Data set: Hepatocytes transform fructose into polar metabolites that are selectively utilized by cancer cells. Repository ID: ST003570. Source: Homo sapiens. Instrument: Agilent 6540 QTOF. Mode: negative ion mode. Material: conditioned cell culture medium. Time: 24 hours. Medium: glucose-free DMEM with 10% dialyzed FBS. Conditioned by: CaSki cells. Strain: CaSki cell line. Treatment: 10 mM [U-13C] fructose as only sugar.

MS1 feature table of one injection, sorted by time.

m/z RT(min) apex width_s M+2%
536.819 21.25 6.5e2 15 -
966.345 21.25 6.5e2 16 -
185.975 21.27 1.9e3 69 -
560.320 21.27 1.8e3 69 -
825.046 21.27 1.5e3 5 -
898.217 21.27 1.0e3 8 -
273.930 21.27 8.9e2 9 -
979.686 21.27 6.9e2 6 -
984.692 21.27 6.0e2 9 -
340.904 21.27 5.6e2 6 -
838.738 21.29 7.1e2 9 -
767.756 21.29 7.0e2 18 -
720.771 21.29 6.7e2 9 -
309.950 21.29 6.5e2 7 -
237.936 21.30 1.5e3 70 -
845.729 21.30 1.1e3 58 -
269.960 21.30 9.9e2 15 -
754.411 21.30 8.4e2 8 -
817.399 21.30 8.3e2 8 -
1131.631 21.30 8.0e2 25 -
1118.648 21.30 6.7e2 23 -
720.781 21.30 6.6e2 16 -
1258.588 21.30 5.9e2 8 -
1163.624 21.30 5.6e2 20 -
633.802 21.32 1.4e3 47 -
951.184 21.32 9.2e2 11 -
803.415 21.32 7.0e2 4 -
1275.085 21.32 6.0e2 13 -
508.841 21.34 1.7e3 71 -
277.929 21.34 1.6e3 78 -
106.005 21.34 1.1e3 74 -
1117.660 21.34 1.0e3 19 -
972.691 21.34 9.8e2 46 -
984.174 21.34 9.1e2 19 -
1226.590 21.34 8.1e2 5 -
895.707 21.34 7.7e2 33 -
485.859 21.34 7.5e2 55 -
1050.323 21.34 6.9e2 10 -
449.868 21.34 6.5e2 7 -
1078.662 21.34 6.4e2 14 -
